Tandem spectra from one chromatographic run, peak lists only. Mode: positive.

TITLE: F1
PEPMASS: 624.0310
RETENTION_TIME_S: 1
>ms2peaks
477.987	40
540.004	102
558.015	32
622.028	1000

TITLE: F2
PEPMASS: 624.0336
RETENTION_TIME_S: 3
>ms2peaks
477.987	53
540.004	111
558.015	35
622.028	1000

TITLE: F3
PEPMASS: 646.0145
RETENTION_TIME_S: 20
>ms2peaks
331.881	94
364.011	82
410.793	119
492.771	85
503.265	82
515.487	95
537.124	88
622.026	125
642.155	89
644.005	1000

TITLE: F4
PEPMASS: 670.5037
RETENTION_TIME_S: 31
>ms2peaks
343.755	88
393.951	87
395.303	103
500.808	93
539.995	204
573.837	91
602.014	187
622.028	1000
623.029	390
624.018	107

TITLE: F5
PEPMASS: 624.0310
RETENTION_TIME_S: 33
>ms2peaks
475.992	34
477.989	44
540.005	112
558.015	40
622.028	1000

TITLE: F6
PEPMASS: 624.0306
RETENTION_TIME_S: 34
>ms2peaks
393.970	35
477.988	49
540.004	133
558.014	40
622.028	1000

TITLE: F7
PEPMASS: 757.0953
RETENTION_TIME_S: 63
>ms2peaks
136.073	146
137.075	65
418.884	39
583.888	38
622.032	45
644.008	1000
644.109	42
645.010	177
646.007	44
752.907	38

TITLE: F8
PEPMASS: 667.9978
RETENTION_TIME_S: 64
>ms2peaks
344.778	77
375.260	72
381.338	66
457.992	70
535.879	62
540.009	85
558.026	104
622.026	1000
623.029	175
624.029	78

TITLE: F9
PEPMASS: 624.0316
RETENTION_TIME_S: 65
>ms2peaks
475.993	33
477.988	50
540.004	130
558.014	43
622.028	1000

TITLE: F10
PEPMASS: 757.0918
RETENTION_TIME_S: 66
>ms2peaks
136.074	192
405.029	40
517.740	49
582.023	41
593.574	39
644.008	1000
645.015	136
719.195	43
719.926	43
730.974	42

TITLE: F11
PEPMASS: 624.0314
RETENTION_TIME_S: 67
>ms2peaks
393.969	34
475.993	34
477.987	55
540.003	135
558.015	39
622.028	1000

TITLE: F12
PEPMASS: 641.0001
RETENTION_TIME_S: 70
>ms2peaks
248.986	302
334.177	292
380.891	297
445.867	297
539.981	271
582.021	562
602.021	1000
603.029	349
617.982	281
639.012	391

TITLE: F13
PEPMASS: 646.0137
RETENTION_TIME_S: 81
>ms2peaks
97.038	96
251.852	81
311.157	83
365.029	83
441.147	106
458.795	100
475.127	135
564.081	110
579.716	88
644.008	1000

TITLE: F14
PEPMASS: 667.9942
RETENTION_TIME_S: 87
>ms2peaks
338.194	55
351.956	68
455.980	64
477.986	50
540.006	133
541.006	53
558.006	50
622.028	1000
623.028	204
624.028	85

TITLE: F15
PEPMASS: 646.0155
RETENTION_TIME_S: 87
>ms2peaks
245.987	98
274.978	103
337.262	82
350.067	103
364.250	83
393.323	98
447.023	93
527.728	115
602.053	95
644.011	1000

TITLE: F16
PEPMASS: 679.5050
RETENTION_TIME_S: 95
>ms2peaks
289.941	126
415.997	86
475.886	95
539.169	75
540.012	108
560.655	88
561.848	97
618.630	76
622.027	1000
653.975	89

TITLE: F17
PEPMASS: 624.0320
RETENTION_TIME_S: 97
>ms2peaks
455.986	30
477.987	58
540.005	127
558.014	42
622.029	1000

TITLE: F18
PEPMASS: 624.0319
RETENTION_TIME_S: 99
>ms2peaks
477.988	39
540.006	116
558.016	40
622.029	1000

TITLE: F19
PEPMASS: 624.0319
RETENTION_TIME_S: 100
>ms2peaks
393.970	34
477.989	57
540.004	125
558.016	47
622.029	1000

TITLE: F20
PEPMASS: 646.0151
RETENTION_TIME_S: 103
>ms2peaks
342.822	75
377.345	72
381.948	104
497.434	72
502.449	84
503.717	75
519.313	72
527.143	80
572.789	72
644.004	1000

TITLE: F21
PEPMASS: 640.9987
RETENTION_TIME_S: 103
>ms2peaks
210.992	161
399.342	145
433.200	143
519.023	145
527.266	171
541.986	145
582.015	309
602.019	1000
603.018	397
619.971	195

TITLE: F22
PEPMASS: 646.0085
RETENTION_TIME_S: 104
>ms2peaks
368.750	92
442.796	89
470.445	88
475.435	95
505.881	81
514.846	91
527.266	85
599.827	101
602.006	86
644.004	1000

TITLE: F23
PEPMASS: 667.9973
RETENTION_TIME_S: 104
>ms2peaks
159.127	58
369.852	55
393.970	51
415.970	59
428.919	53
477.984	66
485.776	54
540.009	170
622.029	1000
623.027	186

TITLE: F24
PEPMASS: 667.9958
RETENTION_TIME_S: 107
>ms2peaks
222.984	39
426.890	36
437.173	36
449.341	39
481.495	39
539.996	53
558.013	102
602.003	62
622.026	1000
623.028	194

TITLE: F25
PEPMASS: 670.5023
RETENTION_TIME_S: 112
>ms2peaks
136.021	245
268.984	153
514.828	149
522.915	168
537.853	191
540.003	304
563.429	186
602.030	215
622.025	1000
623.027	314

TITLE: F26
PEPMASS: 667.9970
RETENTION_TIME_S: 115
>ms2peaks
301.084	52
393.968	54
474.862	41
477.993	102
492.201	43
540.010	132
602.009	55
622.027	1000
623.023	121
624.032	46

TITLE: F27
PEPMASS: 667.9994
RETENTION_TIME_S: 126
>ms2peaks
353.950	84
373.951	54
477.997	51
540.007	128
606.258	52
615.728	49
622.026	1000
623.037	173
624.026	59
624.108	49

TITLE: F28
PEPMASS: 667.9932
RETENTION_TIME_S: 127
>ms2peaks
146.003	45
250.985	50
351.951	46
362.919	48
476.020	56
539.997	199
603.016	51
622.026	1000
623.028	239
624.025	52

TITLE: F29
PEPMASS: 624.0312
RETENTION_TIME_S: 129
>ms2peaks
477.989	53
540.005	125
558.013	47
622.028	1000

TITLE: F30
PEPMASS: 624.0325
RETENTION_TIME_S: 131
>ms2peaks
393.970	35
455.986	32
477.987	56
540.005	131
558.014	50
622.028	1000
624.030	32

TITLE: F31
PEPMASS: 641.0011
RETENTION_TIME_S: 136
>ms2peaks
249.904	325
371.956	278
381.828	286
429.389	278
524.756	295
582.008	487
602.018	1000
602.100	291
603.015	273
622.033	363

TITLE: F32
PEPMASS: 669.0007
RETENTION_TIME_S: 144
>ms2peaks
250.008	57
327.887	59
373.874	56
540.002	156
544.311	57
602.039	63
622.030	1000
623.026	142
624.032	109
625.043	63

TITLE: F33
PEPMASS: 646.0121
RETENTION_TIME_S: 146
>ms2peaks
230.842	136
349.915	118
403.753	123
403.868	136
440.872	107
471.170	130
580.867	125
599.471	121
602.033	107
644.009	1000

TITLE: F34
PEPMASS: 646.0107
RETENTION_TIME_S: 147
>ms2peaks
131.067	75
173.109	81
214.919	74
436.287	92
436.728	81
504.928	90
515.890	76
541.028	75
580.814	76
644.005	1000

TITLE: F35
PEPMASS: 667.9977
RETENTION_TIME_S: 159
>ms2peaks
341.240	61
394.358	78
444.056	73
476.000	79
540.003	105
558.005	70
602.037	68
622.028	1000
623.024	286
624.023	87

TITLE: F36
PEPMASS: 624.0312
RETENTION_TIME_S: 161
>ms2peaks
475.992	31
477.987	48
540.005	116
558.014	42
622.028	1000

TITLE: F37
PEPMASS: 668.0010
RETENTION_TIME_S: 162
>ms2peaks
393.972	54
415.960	47
475.992	48
529.540	49
540.002	133
551.765	50
602.019	60
622.028	1000
623.030	187
624.020	57

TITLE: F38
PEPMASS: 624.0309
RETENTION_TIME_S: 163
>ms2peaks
477.989	44
540.005	135
558.016	41
622.029	1000

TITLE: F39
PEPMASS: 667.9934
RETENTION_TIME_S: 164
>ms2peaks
341.228	58
362.229	60
381.882	61
479.458	58
540.009	194
561.985	85
602.022	83
622.028	1000
623.036	163
624.031	74

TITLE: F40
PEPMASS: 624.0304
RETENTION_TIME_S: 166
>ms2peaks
393.969	31
475.994	31
477.987	46
540.004	127
558.014	36
622.028	1000

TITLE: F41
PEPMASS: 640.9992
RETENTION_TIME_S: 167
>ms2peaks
458.001	177
516.283	208
537.987	186
540.015	177
582.012	177
602.019	1000
602.102	175
603.027	183
604.017	327
640.992	239

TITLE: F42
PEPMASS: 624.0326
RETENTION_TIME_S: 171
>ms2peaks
393.969	32
455.986	33
477.987	47
540.005	119
558.013	48
622.028	1000

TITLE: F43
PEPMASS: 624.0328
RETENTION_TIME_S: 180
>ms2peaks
475.991	37
477.986	46
540.004	114
558.014	49
622.028	1000

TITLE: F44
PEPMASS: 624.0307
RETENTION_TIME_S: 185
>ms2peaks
475.994	39
477.988	56
540.006	134
558.014	43
622.029	1000

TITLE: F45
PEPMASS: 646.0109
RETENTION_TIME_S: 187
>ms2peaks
152.057	124
330.907	105
336.838	97
382.034	99
393.114	100
500.813	97
545.635	114
578.969	95
602.042	97
644.009	1000

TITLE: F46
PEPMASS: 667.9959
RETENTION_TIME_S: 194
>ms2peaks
129.949	74
269.932	78
387.876	67
415.961	108
422.239	83
525.678	69
540.003	185
622.024	1000
622.132	87
623.036	179

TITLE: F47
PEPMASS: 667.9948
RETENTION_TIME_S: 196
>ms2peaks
347.429	58
393.971	60
537.129	72
539.991	110
541.006	63
622.027	1000
622.379	63
623.020	233
624.040	120
629.290	63

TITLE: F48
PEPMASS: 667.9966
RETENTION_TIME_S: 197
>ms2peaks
505.828	106
519.998	138
539.986	123
540.014	192
540.992	133
622.029	1000
622.935	111
623.029	476
624.029	156
658.003	111

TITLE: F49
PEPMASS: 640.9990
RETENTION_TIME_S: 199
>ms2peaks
269.939	231
455.991	231
497.985	235
517.993	287
545.013	227
579.084	279
582.021	633
602.021	1000
602.492	279
640.991	223

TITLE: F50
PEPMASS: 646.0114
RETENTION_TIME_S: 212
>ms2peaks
269.001	146
357.227	115
434.000	100
449.953	138
457.149	106
504.780	104
526.974	100
533.785	104
549.976	100
644.010	1000

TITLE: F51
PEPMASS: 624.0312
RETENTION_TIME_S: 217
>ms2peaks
393.970	37
475.991	36
477.987	59
540.005	146
558.015	47
622.028	1000

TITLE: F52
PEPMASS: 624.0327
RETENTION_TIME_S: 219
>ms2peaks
455.985	30
475.993	32
477.988	42
540.005	124
558.014	46
622.029	1000
624.034	31

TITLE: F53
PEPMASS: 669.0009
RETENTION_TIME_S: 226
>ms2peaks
254.919	106
353.951	110
415.979	98
539.997	170
541.040	132
541.098	104
596.099	96
622.026	1000
623.028	159
624.013	104

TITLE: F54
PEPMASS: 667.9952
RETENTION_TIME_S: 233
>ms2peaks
390.856	81
429.975	128
472.857	78
473.810	91
540.010	166
553.262	78
569.540	77
622.020	1000
622.742	78
623.035	156

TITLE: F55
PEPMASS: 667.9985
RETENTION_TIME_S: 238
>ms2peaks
205.959	130
407.480	115
408.095	112
426.388	115
452.172	117
507.884	114
540.002	153
557.995	164
622.026	1000
623.021	330

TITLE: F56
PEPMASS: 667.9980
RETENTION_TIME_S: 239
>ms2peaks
276.988	75
351.242	78
417.399	61
491.318	72
539.998	137
541.987	62
551.494	71
622.024	1000
623.021	181
624.030	152

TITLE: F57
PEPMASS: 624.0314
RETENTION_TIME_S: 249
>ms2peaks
477.988	42
540.005	113
558.016	45
622.029	1000

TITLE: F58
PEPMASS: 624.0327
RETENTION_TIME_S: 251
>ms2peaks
455.985	32
475.992	30
477.988	52
540.005	124
558.016	49
622.029	1000

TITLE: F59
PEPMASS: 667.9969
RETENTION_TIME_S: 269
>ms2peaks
250.162	59
276.981	65
392.290	77
452.790	64
518.198	65
523.417	59
539.997	107
558.005	75
622.026	1000
623.028	169

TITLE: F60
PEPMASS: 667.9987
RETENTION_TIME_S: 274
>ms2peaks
360.693	75
425.924	77
477.984	134
540.010	98
541.006	74
558.018	75
577.844	77
622.028	1000
623.034	164
626.895	70

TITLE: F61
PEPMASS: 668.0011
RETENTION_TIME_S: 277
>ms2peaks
310.961	86
402.023	94
476.821	74
486.215	96
491.703	86
492.705	81
539.993	159
548.051	102
622.031	1000
623.035	122

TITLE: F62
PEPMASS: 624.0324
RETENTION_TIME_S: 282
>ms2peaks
393.969	33
477.987	49
540.004	143
558.015	33
622.029	1000

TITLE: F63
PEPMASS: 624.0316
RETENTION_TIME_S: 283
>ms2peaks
475.991	33
477.989	52
540.004	123
558.015	44
622.028	1000
624.033	35

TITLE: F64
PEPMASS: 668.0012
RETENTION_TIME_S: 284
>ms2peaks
317.388	86
419.279	88
436.878	91
511.780	93
539.999	107
552.795	104
590.935	103
622.030	1000
623.036	269
624.025	120

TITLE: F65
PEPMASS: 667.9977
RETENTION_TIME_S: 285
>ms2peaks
375.261	73
379.898	69
402.782	72
441.871	72
470.018	95
513.407	76
540.008	116
558.004	103
622.022	1000
623.027	142

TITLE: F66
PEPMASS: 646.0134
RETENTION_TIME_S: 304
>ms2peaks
135.113	103
136.065	113
152.064	105
201.119	118
346.765	99
389.072	97
458.312	113
537.437	108
641.923	123
644.008	1000

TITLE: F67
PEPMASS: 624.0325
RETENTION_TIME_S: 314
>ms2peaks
475.993	36
477.988	60
540.004	131
558.014	45
622.029	1000

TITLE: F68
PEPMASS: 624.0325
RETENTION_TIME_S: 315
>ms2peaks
477.990	56
540.005	112
558.015	47
622.029	1000

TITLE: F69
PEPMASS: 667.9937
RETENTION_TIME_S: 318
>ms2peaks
97.077	53
101.077	53
391.159	56
455.991	67
540.005	143
558.012	88
602.015	110
622.026	1000
623.030	202
626.820	58

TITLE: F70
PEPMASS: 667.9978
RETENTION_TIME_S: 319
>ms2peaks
289.979	69
309.097	71
435.859	75
475.985	75
526.202	76
528.489	69
540.003	114
543.889	78
622.023	1000
623.037	174

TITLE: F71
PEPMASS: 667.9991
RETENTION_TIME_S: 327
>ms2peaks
229.155	58
290.253	60
315.173	57
366.221	57
426.717	85
455.992	79
539.998	108
622.025	1000
623.024	139
624.034	120

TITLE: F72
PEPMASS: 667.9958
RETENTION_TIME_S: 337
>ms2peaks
137.077	68
312.152	107
334.014	88
413.972	69
465.430	70
540.003	216
558.022	78
582.019	75
622.025	1000
623.021	221

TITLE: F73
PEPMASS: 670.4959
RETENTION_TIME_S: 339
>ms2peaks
185.155	109
400.090	114
420.968	126
481.408	109
524.907	142
537.738	111
540.996	107
622.026	1000
623.033	242
626.627	144

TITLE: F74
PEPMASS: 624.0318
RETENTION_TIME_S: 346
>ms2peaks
393.968	33
455.986	40
475.992	32
477.989	44
540.005	130
558.013	52
622.028	1000
624.028	31

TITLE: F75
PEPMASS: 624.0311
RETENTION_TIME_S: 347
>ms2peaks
455.988	34
475.992	35
477.989	53
540.005	139
558.016	44
622.028	1000

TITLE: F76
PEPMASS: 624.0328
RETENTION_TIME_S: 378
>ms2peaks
477.988	58
540.006	138
558.016	54
622.029	1000

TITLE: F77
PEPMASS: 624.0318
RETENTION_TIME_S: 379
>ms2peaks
393.970	36
455.987	32
475.993	42
477.989	48
540.005	132
558.015	41
622.028	1000
624.027	31

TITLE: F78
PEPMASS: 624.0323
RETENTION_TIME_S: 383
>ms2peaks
475.993	38
477.988	48
540.006	124
558.018	40
622.029	1000

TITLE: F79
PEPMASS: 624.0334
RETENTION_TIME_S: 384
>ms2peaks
393.969	31
477.988	42
540.005	145
558.016	44
622.029	1000

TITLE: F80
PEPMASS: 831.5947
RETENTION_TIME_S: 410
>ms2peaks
120.080	483
129.101	1000
131.118	362
136.073	410
215.137	478
216.098	430
716.446	430
717.439	328
823.511	384
824.012	391

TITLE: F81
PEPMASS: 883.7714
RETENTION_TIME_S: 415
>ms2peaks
120.080	1000
129.102	622
159.077	412
215.138	396
317.147	650
622.019	417
716.445	412
717.450	361
823.508	579
840.384	379

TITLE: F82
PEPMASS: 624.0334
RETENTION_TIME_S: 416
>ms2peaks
455.988	34
475.994	34
477.988	49
540.005	137
558.017	43
622.029	1000

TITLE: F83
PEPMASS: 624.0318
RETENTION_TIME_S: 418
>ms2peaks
393.970	31
477.988	42
540.006	118
558.015	41
622.029	1000

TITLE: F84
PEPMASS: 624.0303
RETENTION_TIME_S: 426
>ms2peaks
393.970	37
415.972	33
455.990	33
475.992	31
477.987	54
540.006	143
558.016	48
622.029	1000

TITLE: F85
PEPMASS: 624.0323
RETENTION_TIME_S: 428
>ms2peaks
415.968	31
475.993	31
477.988	50
540.005	126
558.015	40
622.029	1000

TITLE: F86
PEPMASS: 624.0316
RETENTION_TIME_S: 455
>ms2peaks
393.970	32
475.993	31
477.989	55
540.006	134
558.014	49
622.029	1000

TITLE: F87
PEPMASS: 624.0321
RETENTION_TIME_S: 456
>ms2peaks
393.971	33
455.987	40
475.992	34
477.988	46
540.005	137
558.018	43
622.029	1000

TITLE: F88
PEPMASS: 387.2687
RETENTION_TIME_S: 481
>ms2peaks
123.993	113
188.916	113
196.917	113
273.895	120
274.975	115
286.095	119
300.905	150
315.898	119
351.959	237
387.271	1000

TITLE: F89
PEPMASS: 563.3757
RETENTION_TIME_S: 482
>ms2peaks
144.923	98
232.937	89
306.914	106
327.942	83
347.188	84
359.247	102
416.765	90
450.072	86
456.151	86
563.372	1000

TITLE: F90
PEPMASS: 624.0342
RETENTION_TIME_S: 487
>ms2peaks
393.971	32
477.990	51
540.006	135
558.017	50
622.029	1000

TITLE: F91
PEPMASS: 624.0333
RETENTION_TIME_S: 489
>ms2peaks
393.970	33
475.993	31
477.989	47
540.005	130
558.016	45
622.029	1000

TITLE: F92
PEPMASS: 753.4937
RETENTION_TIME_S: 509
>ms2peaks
129.100	154
182.116	95
183.114	96
214.164	107
326.139	112
354.896	108
543.356	88
571.785	99
602.277	92
753.494	1000

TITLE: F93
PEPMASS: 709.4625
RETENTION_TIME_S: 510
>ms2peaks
159.089	73
213.082	76
235.149	92
438.290	79
493.975	75
551.224	87
552.449	80
592.263	76
693.874	74
709.469	1000

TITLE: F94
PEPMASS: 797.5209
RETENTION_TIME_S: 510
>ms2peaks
120.081	198
183.117	164
305.678	166
335.099	162
399.720	151
436.870	156
578.937	162
591.967	156
641.335	158
797.524	1000

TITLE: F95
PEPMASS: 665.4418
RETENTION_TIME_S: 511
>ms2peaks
223.999	59
418.701	60
528.735	57
540.013	138
554.786	56
602.035	85
621.945	60
622.031	619
623.040	66
665.442	1000

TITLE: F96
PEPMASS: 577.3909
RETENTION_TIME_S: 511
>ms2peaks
185.004	47
319.196	51
326.793	47
339.928	48
362.847	48
386.106	46
402.830	49
421.206	46
472.200	72
577.390	1000

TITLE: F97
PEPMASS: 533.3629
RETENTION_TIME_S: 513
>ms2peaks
131.067	55
140.916	55
231.012	58
251.310	71
256.951	63
333.814	57
437.931	55
441.219	65
442.081	59
533.364	1000

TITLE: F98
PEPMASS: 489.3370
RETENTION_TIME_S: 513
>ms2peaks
177.117	61
227.858	57
231.902	51
300.846	68
310.130	51
337.398	50
402.846	51
403.405	66
470.735	52
489.337	1000

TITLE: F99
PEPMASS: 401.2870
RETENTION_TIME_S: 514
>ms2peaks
115.961	573
116.969	153
117.959	672
131.972	158
149.949	178
229.925	196
376.958	161
393.970	166
395.962	161
401.287	1000

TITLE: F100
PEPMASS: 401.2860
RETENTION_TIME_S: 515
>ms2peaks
115.961	478
117.959	672
118.966	222
131.975	279
243.944	266
247.934	270
309.951	205
373.965	275
395.973	243
401.287	1000

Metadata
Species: Homo sapiens
Mass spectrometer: maXis
Preparation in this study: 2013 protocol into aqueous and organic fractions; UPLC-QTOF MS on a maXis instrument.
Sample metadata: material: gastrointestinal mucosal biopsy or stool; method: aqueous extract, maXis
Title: Human dataset
